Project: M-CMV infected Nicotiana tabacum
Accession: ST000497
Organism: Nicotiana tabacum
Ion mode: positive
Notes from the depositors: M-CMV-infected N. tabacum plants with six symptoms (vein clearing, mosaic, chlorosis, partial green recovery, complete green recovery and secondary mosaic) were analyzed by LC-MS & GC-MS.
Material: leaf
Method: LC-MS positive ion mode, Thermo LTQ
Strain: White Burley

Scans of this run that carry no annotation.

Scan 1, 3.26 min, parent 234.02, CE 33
217.02|100

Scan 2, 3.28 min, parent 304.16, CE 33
286.98|100; 286.33|23; 199.12|22; 285.11|3

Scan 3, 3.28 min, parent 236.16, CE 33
159.05|100; 218.60|11

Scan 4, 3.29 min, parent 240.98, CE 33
181.02|100; 222.03|4

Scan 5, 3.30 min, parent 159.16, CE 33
98.86|100; 116.93|55; 56.94|29; 159.07|20; 141.07|10; 102.82|7; 60.85|6; 90.83|4

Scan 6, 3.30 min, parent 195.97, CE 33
163.85|100; 163.09|15; 181.65|5; 178.04|5; 177.06|4; 179.13|3

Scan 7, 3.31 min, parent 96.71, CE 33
96.88|100; 68.96|1

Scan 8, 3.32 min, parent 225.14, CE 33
207.06|100; 122.99|29

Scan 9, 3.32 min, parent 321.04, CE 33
181.96|100; 302.94|23

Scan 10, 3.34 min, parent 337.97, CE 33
321.17|100; 320.08|43; 305.06|31; 319.11|28; 301.24|27; 311.30|23; 322.85|14; 306.07|14; 159.02|12; 270.99|9; 293.03|8; 295.07|8; 289.96|7; 236.05|7; 291.10|7; 205.99|6; 279.43|6; 302.43|6; 214.22|6; 292.09|5; 309.37|5; 225.60|5

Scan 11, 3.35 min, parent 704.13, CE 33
686.20|100; 524.35|45; 542.14|6; 654.29|5; 492.36|3

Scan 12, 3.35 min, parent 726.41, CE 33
708.42|100; 676.40|32; 694.43|19; 709.41|17; 632.44|8; 677.33|6; 543.47|6

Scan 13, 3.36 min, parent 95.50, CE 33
95.80|100; 66.92|1

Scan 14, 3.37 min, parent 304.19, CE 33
286.92|100; 286.14|34; 198.96|19

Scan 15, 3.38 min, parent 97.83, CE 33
97.86|100; 68.81|3; 55.02|2

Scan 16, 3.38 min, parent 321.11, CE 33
181.95|100; 303.04|12; 164.05|4

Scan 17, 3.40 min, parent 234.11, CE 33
217.14|100

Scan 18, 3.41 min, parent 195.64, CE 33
163.92|100; 177.09|35; 163.08|20; 178.01|8; 181.64|6; 179.03|3

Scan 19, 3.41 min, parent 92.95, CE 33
92.90|100; 60.92|4; 74.80|4; 73.85|1

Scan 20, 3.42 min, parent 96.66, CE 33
96.89|100; 95.82|63

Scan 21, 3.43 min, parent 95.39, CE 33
93.87|100

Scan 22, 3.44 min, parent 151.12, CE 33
123.00|100; 151.01|25; 124.04|20; 122.11|3

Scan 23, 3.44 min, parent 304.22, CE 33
285.17|100; 286.96|99; 286.27|72; 257.22|34; 258.25|25; 199.11|23

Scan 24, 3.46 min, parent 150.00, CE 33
122.93|100; 121.93|12; 150.02|3

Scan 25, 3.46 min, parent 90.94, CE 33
90.86|100; 57.89|1

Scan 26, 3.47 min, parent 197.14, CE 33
179.00|100; 135.09|55; 163.89|15; 161.11|11

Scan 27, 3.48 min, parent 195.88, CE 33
163.84|100; 163.15|23; 177.09|5; 178.04|4; 181.86|3

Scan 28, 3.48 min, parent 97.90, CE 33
97.95|100; 68.88|2; 54.91|1; 95.01|1

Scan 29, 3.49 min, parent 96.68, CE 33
96.94|100; 68.87|1

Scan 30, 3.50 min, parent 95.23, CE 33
93.94|100; 94.98|60
